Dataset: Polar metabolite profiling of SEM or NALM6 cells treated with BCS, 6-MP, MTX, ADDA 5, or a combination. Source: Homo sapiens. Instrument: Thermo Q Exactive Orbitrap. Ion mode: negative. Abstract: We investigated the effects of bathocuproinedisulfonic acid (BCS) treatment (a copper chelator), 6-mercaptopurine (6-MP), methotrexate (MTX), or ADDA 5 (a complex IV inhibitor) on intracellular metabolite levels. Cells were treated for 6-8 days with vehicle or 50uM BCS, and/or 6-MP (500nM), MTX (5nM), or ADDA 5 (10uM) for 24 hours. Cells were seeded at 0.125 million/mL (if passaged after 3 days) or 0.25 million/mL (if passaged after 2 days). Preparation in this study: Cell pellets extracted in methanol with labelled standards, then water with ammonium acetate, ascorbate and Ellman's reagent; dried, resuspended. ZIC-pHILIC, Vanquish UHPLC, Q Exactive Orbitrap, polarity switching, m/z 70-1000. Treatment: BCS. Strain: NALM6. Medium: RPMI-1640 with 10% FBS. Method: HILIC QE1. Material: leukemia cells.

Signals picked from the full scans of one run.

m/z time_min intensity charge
306.019 5.49 6.4e5 -
288.041 5.49 5.3e5 -
305.052 5.49 4.5e5 -
107.991 5.49 4.4e5 -
135.971 5.49 3.9e5 -
398.967 5.49 3.8e5 -
192.030 5.49 3.5e5 -
226.997 5.52 3.1e6 -
208.986 5.52 1.0e6 -
148.033 5.52 8.2e5 -
263.041 5.52 6.8e5 -
281.052 5.52 5.1e5 -
302.985 5.52 4.0e5 -
113.991 5.55 8.3e5 -
112.012 5.55 7.2e5 -
196.979 5.55 5.5e5 -
210.983 5.55 4.0e5 -
641.945 5.57 1.7e6 -
261.967 5.57 1.2e6 -
272.003 5.57 4.1e6 1
216.015 5.57 1.6e6 -
98.025 5.57 6.8e5 -
319.004 5.57 5.7e5 -
72.993 5.57 3.8e5 -
82.030 5.57 3.7e5 -
99.020 5.57 3.5e5 -
74.025 5.57 3.4e5 -
154.999 5.60 4.8e6 1
383.048 5.60 4.2e6 1
87.009 5.60 3.9e6 -
83.014 5.60 3.1e6 -
101.024 5.60 3.0e6 -
726.995 5.60 2.8e6 -
172.025 5.60 2.5e6 -
127.004 5.60 2.0e6 -
88.988 5.60 1.9e6 -
71.014 5.60 1.7e6 -
209.030 5.60 1.6e6 -
365.037 5.60 1.5e6 -
115.004 5.60 1.4e6 -
228.994 5.60 1.1e6 -
401.058 5.60 9.1e5 1
100.012 5.60 7.8e5 -
126.986 5.60 7.3e5 -
189.004 5.60 6.2e5 -
355.052 5.60 5.7e5 -
321.047 5.60 5.1e5 -
144.030 5.60 4.8e5 -
118.015 5.60 4.6e5 -
219.015 5.60 4.6e5 -
235.035 5.60 3.8e5 -
73.030 5.60 3.6e5 -
128.035 5.63 5.2e6 -
135.030 5.63 3.7e6 -
245.972 5.65 5.2e6 1
350.976 5.65 4.3e6 1
277.944 5.65 3.6e6 -
641.945 5.65 3.5e6 1
229.987 5.65 3.4e6 1
586.993 5.65 3.4e6 1
409.044 5.65 3.2e6 1
625.950 5.65 2.8e6 1
403.009 5.65 2.7e6 -
276.988 5.65 2.5e6 1
260.993 5.65 2.5e6 1
364.053 5.65 2.5e6 1
303.975 5.65 2.4e6 -
410.960 5.65 2.3e6 -
275.980 5.65 2.3e6 -
273.977 5.65 2.2e6 -
345.058 5.65 2.2e6 -
346.042 5.65 1.8e6 1
416.948 5.65 1.8e6 1
320.063 5.65 1.7e6 -
599.020 5.65 1.5e6 1
300.037 5.65 1.3e6 -
261.949 5.65 1.3e6 -
425.004 5.65 1.2e6 -
302.052 5.65 1.1e6 -
390.050 5.65 9.0e5 -
408.047 5.65 8.7e5 -
261.981 5.65 8.7e5 -
232.974 5.65 8.4e5 -
274.057 5.65 7.1e5 -
584.977 5.65 7.1e5 -
233.982 5.65 6.5e5 -
274.000 5.65 5.7e5 -
242.982 5.65 5.6e5 -
381.981 5.65 5.5e5 -
408.060 5.65 5.1e5 -
398.957 5.65 4.7e5 -
407.027 5.65 4.6e5 -
427.940 5.65 4.1e5 -
292.068 5.65 4.0e5 -
609.974 5.65 4.0e5 -
365.976 5.65 3.9e5 -
422.005 5.65 3.8e5 -
153.991 5.66 5.4e5 -
261.967 5.68 1.2e6 -
277.961 5.68 4.6e5 -
